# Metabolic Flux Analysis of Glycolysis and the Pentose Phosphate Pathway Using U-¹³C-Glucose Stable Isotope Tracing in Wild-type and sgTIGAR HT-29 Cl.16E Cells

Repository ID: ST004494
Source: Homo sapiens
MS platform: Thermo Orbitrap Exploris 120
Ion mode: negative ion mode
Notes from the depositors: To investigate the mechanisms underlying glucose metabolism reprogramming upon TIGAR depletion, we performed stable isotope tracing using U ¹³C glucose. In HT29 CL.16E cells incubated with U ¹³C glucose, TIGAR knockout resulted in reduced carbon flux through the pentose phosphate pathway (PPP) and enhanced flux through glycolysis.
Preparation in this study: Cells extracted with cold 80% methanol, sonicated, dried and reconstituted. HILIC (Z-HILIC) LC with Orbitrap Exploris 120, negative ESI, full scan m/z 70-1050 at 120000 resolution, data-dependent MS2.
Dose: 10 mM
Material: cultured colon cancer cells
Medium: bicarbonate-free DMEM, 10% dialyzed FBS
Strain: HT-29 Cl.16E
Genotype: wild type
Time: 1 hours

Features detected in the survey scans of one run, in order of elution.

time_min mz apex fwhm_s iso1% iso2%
3.43 212.8394 3.2e5 2 - -
3.43 284.7749 3.2e5 2 - -
3.43 208.9346 3.2e5 1 - -
3.43 176.8593 3.1e5 2 - -
3.43 518.6066 3.1e5 1 - -
3.43 152.9366 2.9e5 2 - -
3.43 113.0357 2.8e5 1 - -
3.43 101.0244 2.7e5 5 - -
3.43 560.5911 2.5e5 1 - -
3.43 200.8061 2.5e5 1 - -
3.43 247.0404 2.4e5 2 - -
3.43 74.0240 2.4e5 2 - -
3.43 158.8467 2.4e5 1 - -
3.43 578.5621 2.4e5 1 - -
3.43 826.3704 2.3e5 1 - -
3.43 516.6094 2.3e5 1 - -
3.43 275.0540 2.3e5 1 - -
3.43 205.0525 2.3e5 2 - -
3.43 458.6510 2.2e5 1 - -
3.43 442.6768 2.1e5 1 - -
3.43 161.8423 2.1e5 2 - -
3.43 810.3965 2.0e5 1 - -
3.43 159.8452 2.0e5 1 - -
3.43 198.8088 1.9e5 2 - -
3.43 285.0455 2.0e6 1 5 -
3.43 379.1455 2.0e6 1 - -
3.43 220.0495 1.8e6 1 - -
3.43 202.0788 1.8e6 2 16 -
3.43 319.0065 1.5e6 1 5 35
3.43 288.0536 1.3e6 1 - -
3.43 168.8320 1.2e6 1 9 93
3.43 276.9316 1.0e6 1 - -
3.43 198.9543 9.4e5 1 - -
3.43 203.0866 9.2e5 2 - -
3.43 367.1053 8.5e5 1 - -
3.43 271.0394 8.2e5 1 - -
3.43 96.9221 8.2e5 1 - -
3.43 372.1290 6.8e5 1 - -
3.43 282.0335 6.5e5 1 - -
3.43 367.0272 6.2e5 1 - -
3.43 284.0491 5.7e5 1 - -
3.43 324.0303 5.7e5 1 - -
3.43 146.8668 5.5e5 1 - -
3.43 191.0197 5.3e5 1 - -
3.43 361.0071 5.2e5 1 - -
3.43 477.0990 4.9e5 1 - -
3.43 222.0466 4.8e5 6 - -
3.43 258.9211 4.8e5 1 - -
3.43 378.1492 4.8e5 1 - -
3.43 218.0332 4.7e5 2 - -
3.43 267.0349 4.7e5 2 - -
3.43 483.1192 4.7e5 1 - -
3.43 265.0192 4.4e5 1 - -
3.43 144.8697 4.3e5 1 - -
3.43 158.9391 4.2e5 1 - -
3.43 232.9246 4.2e5 1 - -
3.43 318.0101 3.9e5 1 - -
3.43 211.0727 3.5e5 2 - -
3.43 290.0496 3.1e5 1 - -
3.43 154.9338 2.5e5 2 - -
3.43 111.0088 2.3e5 2 - -
3.43 277.0736 2.0e5 1 - -
3.43 227.0222 1.9e5 1 - -
3.44 218.1034 1.7e6 1 - -
3.44 92.0345 7.5e5 3 - -
3.44 80.9652 4.4e5 1 - -
3.44 201.0710 3.5e5 2 - -
3.46 73.0295 3.8e5 1 - -
3.46 195.9761 3.1e5 10 - -
3.47 94.9251 9.0e5 1 - -
3.47 837.3402 2.5e5 8 23 -
3.47 193.9790 2.3e5 10 - -
3.47 92.9280 1.4e6 2 - -
3.47 160.8423 9.8e5 1 - -
3.48 697.3296 2.1e5 1 - -
3.48 836.6746 2.1e5 4 39 -
3.48 92.0345 1.0e6 3 - -
3.48 116.0353 6.0e5 2 - -
3.48 74.0247 5.8e5 2 - -
3.48 838.0057 4.3e5 7 - -
3.48 840.0029 2.7e5 3 - -
3.48 158.0823 2.1e5 9 - -
3.49 253.1446 2.0e5 13 - -
3.49 218.1034 1.6e6 11 - -
3.49 168.9893 8.9e5 2 - -
3.50 165.8373 1.7e6 2 - -
3.50 73.0295 9.9e5 2 - -
3.50 120.0316 2.4e5 2 - -
3.50 694.0008 2.2e5 4 - -
3.50 839.3375 2.0e5 3 - -
3.50 136.8632 1.3e6 7 - -
3.50 70.9461 3.1e5 11 - -
3.50 873.3410 2.2e5 5 - -
3.50 944.0123 2.0e5 5 - -
3.50 89.9697 2.0e5 11 - -
3.51 140.9759 3.9e5 11 - -
3.51 138.8602 2.9e5 7 - -
3.51 118.9926 1.9e6 1 - -
3.51 695.9983 1.9e5 9 - -
3.51 135.0312 4.4e5 2 - -
3.51 99.0088 2.8e5 8 - -
3.52 94.9251 1.6e6 1 - -
3.52 134.8661 1.4e6 8 - -
3.52 87.0451 2.4e5 3 - -
3.52 72.9431 2.1e5 11 - -
3.52 302.0662 1.9e5 7 - -
3.52 128.8921 1.7e6 2 - -
3.52 84.9907 3.8e5 12 - -
3.52 836.0089 2.9e5 6 73 -
3.52 173.0819 2.2e5 7 - -
3.52 694.6669 2.2e5 8 - -
3.52 159.0663 1.9e5 2 - -
3.53 112.0153 2.1e5 5 - -
3.53 74.0248 1.1e6 3 - -
3.53 130.0396 1.1e6 5 16 -
3.54 168.9894 1.4e6 9 - -
3.54 73.0295 1.3e6 6 - -
3.54 116.0353 1.1e6 3 - -
3.54 131.0350 5.4e5 10 - -
3.54 165.0193 3.1e5 5 - -
3.54 209.1547 2.7e5 14 - -
3.54 695.3326 2.2e5 5 - -
3.54 197.9732 2.0e5 10 - -
3.54 187.0724 1.9e5 7 - -
3.54 211.0725 4.5e5 7 - -
3.54 142.9729 4.1e5 11 - -
3.54 135.0312 4.0e5 2 - -
3.54 82.0298 2.6e5 6 - -
3.54 838.6718 2.0e5 9 123 -
3.55 160.8424 1.4e6 1 - -
3.55 82.9541 5.3e5 11 - -
3.55 201.0710 4.2e5 9 - -
3.55 145.0507 4.1e5 7 - -
3.55 225.9337 3.8e5 4 - -
3.55 221.9581 2.9e5 5 - -
3.55 134.8971 2.3e5 4 - -
3.55 178.8587 2.1e5 3 - -
3.55 167.8345 1.1e6 2 - -
3.55 99.9258 1.0e6 9 - -
3.55 318.9798 7.5e5 11 - -
3.55 100.0404 4.9e5 8 - -
3.55 192.0336 4.3e5 3 - -
3.55 145.0619 2.7e5 10 - -
3.55 87.0451 2.6e5 4 - -
3.55 126.0310 4.7e5 9 - -
3.55 170.0459 2.3e5 6 - -
3.56 202.0788 1.9e6 8 15 -
3.56 74.0247 1.6e6 2 - -
3.56 142.0510 1.0e6 10 - -
3.56 84.0455 5.1e5 7 - -
3.56 219.1067 2.3e5 10 - -
3.56 223.9552 2.9e5 5 - -
3.56 151.0262 2.5e5 9 - -
3.57 80.9652 7.2e5 2 - -
3.57 171.0775 3.1e5 10 - -
3.57 203.0866 9.1e5 10 - -
3.57 98.0247 7.4e5 5 - -
3.57 135.0312 5.6e5 2 - -
3.57 105.0194 5.2e5 8 - -
3.57 223.0570 4.7e5 8 - -
3.57 130.0510 3.7e5 11 - -
3.57 72.0455 3.2e5 3 - -
3.57 159.0411 2.9e5 3 - -
3.57 121.0296 2.1e5 7 - -
3.57 144.0666 2.0e5 9 - -
3.58 220.0931 6.7e5 2 - -
3.58 203.0674 4.4e5 3 - -
3.58 104.0353 4.3e5 2 - -
3.58 118.9926 1.8e6 2 - -
3.58 92.0345 1.4e6 6 - -
3.58 114.0561 1.1e6 4 - -
3.58 187.0976 5.2e5 8 - -
3.58 87.9726 2.1e5 11 - -
3.59 88.0404 7.7e5 11 - -
3.59 276.9316 5.5e5 4 - -
3.59 198.9543 4.5e5 6 - -
3.59 268.8009 3.8e5 5 - -
3.59 101.0244 2.4e5 4 - -
3.59 211.0014 2.2e5 3 - -
3.59 158.9391 5.7e5 6 - -
3.59 282.0335 4.8e5 4 - -
3.59 258.9210 2.9e5 3 - -
3.59 182.8616 2.6e5 6 - -
3.60 319.0065 1.6e6 5 - -
3.60 78.9590 6.0e5 7 - -
3.60 131.8900 5.0e5 6 - -
3.60 174.8609 4.4e5 6 - -
3.60 266.8038 3.3e5 3 - -
3.60 283.0298 1.5e6 5 - -
3.60 96.9696 8.1e5 6 - -
3.60 288.0536 6.2e5 5 - -
3.60 85.0043 5.1e5 11 - -
3.60 271.0394 4.9e5 4 - -
3.60 135.0313 4.6e5 3 - -
3.60 275.0539 3.6e5 4 - -
3.60 318.0101 3.6e5 5 - -
3.60 134.8836 2.8e5 6 - -
3.60 111.0200 2.3e5 26 - -
3.60 114.0561 1.4e6 1 - -
3.60 321.0035 5.7e5 5 - -
3.60 324.0303 5.6e5 5 - -
3.60 146.8668 3.2e5 3 - -
3.60 208.8453 3.2e5 3 - -
3.60 180.0666 3.1e5 9 - -
3.61 191.0197 6.7e5 7 - -
3.61 180.8596 6.3e5 7 - -
3.61 378.1492 5.6e5 5 - -
3.61 270.7980 3.8e5 3 - -
3.61 477.0991 3.8e5 3 - -
3.61 210.8423 3.8e5 3 - -
3.61 282.7779 2.7e5 3 - -
3.61 447.1622 2.3e5 2 - -
3.61 212.8394 2.1e5 3 - -
3.61 132.8863 1.6e6 6 11 -
3.61 197.8079 1.5e6 4 - -
3.61 166.8366 1.5e6 4 - -
3.61 367.1052 1.0e6 4 - -
3.61 372.1290 7.7e5 3 15 -
3.61 201.0254 5.9e5 2 - -
3.61 284.7749 4.8e5 2 - -
3.61 361.0072 3.6e5 2 - -
3.61 366.1088 3.5e5 2 - -
3.61 286.7720 3.3e5 2 - -
3.61 265.0192 3.3e5 6 - -
3.61 483.1193 2.8e5 3 - -
3.61 236.7994 2.6e5 2 - -
3.61 176.8593 2.6e5 5 - -
3.61 283.0938 2.4e5 3 - -
3.61 378.1421 2.4e5 3 - -
3.61 226.0833 2.2e5 2 - -
3.61 266.0895 2.1e5 5 - -
3.62 323.1071 1.9e6 2 19 -
3.62 96.9221 9.5e5 5 - -
3.62 283.2643 5.3e5 14 22 -
3.62 367.0272 4.3e5 4 - -
3.62 152.8837 3.5e5 4 - -
3.62 111.0088 2.8e5 6 - -
3.62 239.0773 2.8e5 4 - -
3.62 228.8133 2.6e5 1 - -
3.62 195.9059 2.2e5 2 - -
3.62 626.4839 2.1e5 2 - -
3.62 194.9058 1.6e6 2 - -
3.62 164.8378 1.1e6 6 - -
3.62 130.0874 1.0e6 5 - -
3.62 168.8320 9.8e5 4 12 49
3.62 199.8050 9.4e5 4 - -
3.62 156.9122 9.1e5 7 - -
3.62 116.0717 8.2e5 20 - -
3.62 300.7489 5.8e5 2 - -
3.62 229.1346 5.1e5 3 - -
3.62 302.7460 5.1e5 2 - -
3.62 178.8588 4.9e5 5 - -
3.62 285.0015 4.6e5 2 - -
3.62 226.8163 4.5e5 2 - -
3.62 255.8221 4.1e5 1 - -
3.62 232.9247 3.8e5 4 - -
3.62 221.8425 3.8e5 1 - -
3.62 219.8454 3.6e5 2 - -
3.62 642.4579 3.0e5 2 - -
3.62 150.8867 3.0e5 3 - -
3.62 298.7517 3.0e5 2 - -
3.62 179.8601 2.9e5 6 - -
3.62 278.9814 2.7e5 2 - -
3.62 624.4867 2.2e5 2 - -
3.62 342.9339 2.0e5 1 - -
3.63 135.8948 1.8e6 5 9 42
3.63 255.2330 9.2e5 32 25 -
3.63 159.9055 4.7e5 3 - -
3.63 177.8600 4.6e5 5 - -
3.63 257.8192 3.9e5 2 - -
3.63 114.9195 3.8e5 10 - -
3.63 200.8062 3.7e5 2 - -
3.63 169.8315 3.2e5 3 - -
3.63 348.9328 3.0e5 2 - -
3.63 240.7932 2.9e5 2 - -
3.63 656.4351 2.8e5 1 - -
3.63 640.4609 2.7e5 2 - -
3.63 224.8192 2.6e5 2 - -
3.63 598.4765 2.4e5 1 - -
3.63 582.5023 2.3e5 1 - -
3.63 508.5700 2.2e5 1 - -
3.63 345.9329 2.1e5 2 - -
3.63 346.9316 2.0e5 2 36 -
3.63 510.5670 2.0e5 1 - -
3.63 924.2115 1.9e5 1 - -
3.63 654.4382 1.9e5 1 - -
3.63 118.9926 1.6e6 3 - -
3.63 112.9225 1.2e6 6 - -
3.63 153.8686 9.6e5 2 - -
3.63 132.9002 8.7e5 4 - -
3.63 164.0717 8.6e5 9 - -
3.63 114.9207 5.6e5 9 - -
3.63 316.7228 5.3e5 2 - -
3.63 173.0568 4.5e5 1 - -
3.63 242.7903 3.8e5 2 - -
3.63 658.4324 3.3e5 1 - -
3.63 318.7200 3.2e5 2 - -
3.63 526.5409 2.8e5 1 - -
3.63 202.8033 2.6e5 2 - -
3.63 172.8301 2.3e5 2 - -
3.63 956.1597 2.3e5 1 - -
3.63 524.5439 2.3e5 1 - -
3.63 244.7874 2.2e5 2 - -
3.63 314.7257 2.1e5 2 - -
3.63 522.5466 2.1e5 1 - -
3.63 600.4737 2.1e5 2 - -
3.63 958.1565 2.0e5 1 - -
3.63 466.5852 2.0e5 1 - -
3.64 195.8108 1.6e6 2 - -
3.64 114.0561 1.6e6 4 8 -
3.64 108.9020 1.5e6 2 - -
3.64 130.0874 1.2e6 1 7 -
3.64 116.9286 8.3e5 4 - -
3.64 155.8656 6.1e5 2 - -
3.64 74.0239 5.3e5 2 - -
3.64 119.9470 4.8e5 2 - -
3.64 332.6968 4.0e5 1 - -
3.64 201.8021 2.8e5 4 - -
3.64 116.9177 2.5e5 5 - -
3.64 954.1613 2.4e5 1 - -
3.64 674.4061 2.4e5 1 - -
3.64 168.8362 2.3e5 2 - -
3.64 672.4088 2.3e5 2 - -
3.64 330.6997 2.1e5 2 - -
3.64 690.3802 1.9e5 1 - -
3.64 184.9272 1.5e6 2 - -
3.64 110.8990 1.1e6 3 - -
3.64 118.0510 4.9e5 7 - -
3.64 211.9466 4.5e5 1 - -
3.64 134.0473 4.4e5 19 - -
3.64 258.7641 3.9e5 2 - -
3.64 256.7671 2.9e5 2 - -
3.64 688.3829 2.2e5 1 - -
3.64 334.6941 2.2e5 2 - -
3.64 135.9209 2.8e5 1 - -
3.65 367.1053 2.0e6 1 - -
3.65 75.0088 1.9e6 1 - -
3.65 116.0354 1.8e6 2 - -
3.65 74.0247 1.7e6 2 - -
3.65 372.1290 1.3e6 1 - -
3.65 102.0197 1.1e6 2 - -
3.65 71.0139 1.0e6 2 - -
3.65 378.1492 1.0e6 1 - -
3.65 132.9464 9.1e5 1 - -
3.65 162.9824 7.0e5 12 - -
3.65 389.0852 6.6e5 1 - -
3.65 317.1178 5.1e5 1 - -
3.65 90.0278 4.5e5 15 - -
3.65 395.1053 4.3e5 1 - -
3.65 311.0977 3.8e5 1 - -
3.65 87.0088 3.5e5 11 - -
3.65 313.1044 3.5e5 1 - -
3.65 281.2486 3.4e5 9 - -
3.65 83.0251 2.3e5 2 - -
3.65 118.9695 2.2e5 4 - -
3.65 158.9106 2.2e5 8 - -
3.65 129.0558 1.9e5 3 - -
3.65 154.0623 1.9e5 6 - -
3.65 113.0244 1.2e6 3 9 -
3.65 123.0484 1.0e6 7 - -
3.65 101.0244 8.1e5 1 - -
3.65 119.0350 7.0e5 8 - -
3.65 116.9725 6.6e5 2 - -
3.65 167.0657 5.1e5 2 - -
3.66 253.0929 1.9e6 2 7 -
3.66 118.0412 1.8e6 2 - -
3.66 149.0551 3.7e5 6 - -
3.66 304.8560 2.6e5 3 - -
3.66 295.1510 2.0e5 2 - -
3.66 402.8329 2.0e5 3 - -
3.67 201.0255 1.2e6 5 - -
3.67 320.9970 2.1e5 3 - -
3.67 662.7666 2.1e5 6 - -
3.67 306.8532 2.0e5 3 - -
3.67 410.9032 2.0e5 4 - -
3.68 312.9266 3.0e5 6 - -
3.68 858.7204 1.9e5 5 27 -
3.68 114.0561 1.2e6 1 - -
3.68 664.7642 2.0e5 2 - -
3.68 762.7412 1.9e5 4 - -
3.69 760.7435 2.0e5 5 - -
3.69 720.8084 8.5e5 5 - -
3.69 136.0518 2.7e5 9 - -
3.69 329.9039 2.3e5 4 - -
3.70 88.0404 5.6e5 2 - -
3.70 1016.7367 2.5e5 5 - -
3.70 118.0412 1.8e6 3 - -
3.70 230.9234 6.3e5 5 - -
3.70 90.0188 3.1e5 6 - -
3.71 134.9434 1.2e6 6 - -
3.71 105.0379 1.1e6 5 - -
3.71 101.0244 7.8e5 7 - -
3.71 724.8040 2.8e5 4 - -
3.71 87.0273 2.7e5 8 - -
3.71 1014.7388 2.2e5 4 - -
3.71 187.0014 2.1e5 5 - -
3.71 426.8774 1.8e6 5 10 54
3.71 330.8980 1.2e6 5 10 -
3.71 622.8314 1.0e6 5 - -
3.71 818.7854 7.0e5 5 - -
